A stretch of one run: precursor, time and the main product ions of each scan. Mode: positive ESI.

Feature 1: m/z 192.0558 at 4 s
151.0292 [100]
169.0397 [56]
153.0273 [16]
149.0136 [14]
167.0240 [12]
107.9600 [10]
171.0379 [10]
179.0354 [9]
128.0194 [7]
123.9645 [5]
152.0326 [4]
87.0917 [4]
87.0442 [4]
192.0558 [3]

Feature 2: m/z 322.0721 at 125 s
322.0717 [100]
70.0654 [11]
206.0250 [8]
120.0809 [8]
72.0810 [7]
110.0713 [6]
178.0867 [6]
144.1019 [5]
86.0964 [5]
189.0743 [5]
132.0811 [4]
131.0691 [4]
174.1558 [3]
247.8818 [3]
222.8014 [3]
130.0651 [3]
206.1003 [3]
178.9347 [3]
169.8306 [3]
92.9453 [3]
219.9184 [3]
294.8192 [3]
99.9982 [3]
267.8311 [3]
84.0808 [3]

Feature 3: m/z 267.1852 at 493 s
90.9766 [100]
267.1853 [33]
158.9640 [21]
183.0918 [18]
166.0651 [6]
211.1232 [5]
69.0701 [5]
226.2530 [4]

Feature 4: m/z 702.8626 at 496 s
226.9514 [100]
158.9640 [56]
90.9766 [55]
362.9268 [7]
555.4360 [3]
343.1950 [3]
530.9314 [3]
395.0015 [3]
91.8904 [3]
271.1250 [3]
201.0457 [3]

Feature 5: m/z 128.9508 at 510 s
87.0040 [100]
113.9637 [67]
77.9989 [38]
86.0064 [7]
111.9684 [5]
96.0092 [3]

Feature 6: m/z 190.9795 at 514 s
128.0195 [100]
105.9631 [55]
110.0088 [32]
123.9646 [20]
121.9663 [20]
149.9528 [19]
107.9599 [11]
100.0243 [8]
146.0301 [7]
148.9772 [7]
82.0139 [6]
167.9631 [5]
151.0350 [5]
166.9877 [4]
103.9556 [4]
146.0965 [4]
144.9824 [4]
151.9499 [3]
146.9805 [3]
59.0496 [3]
166.9811 [3]

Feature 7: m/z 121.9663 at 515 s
79.0180 [100]
70.0128 [45]
88.0231 [24]
56.9652 [23]
121.9663 [11]
62.9294 [7]
61.0077 [5]
100.0243 [3]

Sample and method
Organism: Homo sapiens
Mass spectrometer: Q Exactive
Study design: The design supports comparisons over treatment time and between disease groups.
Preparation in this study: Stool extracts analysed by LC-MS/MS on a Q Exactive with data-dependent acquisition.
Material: feces
Time: week 0
Clinical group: Crohn's disease
Data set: Untargeted Metabolomics Samples UCSD
Tags: untargeted metabolomics, LCMS
Repository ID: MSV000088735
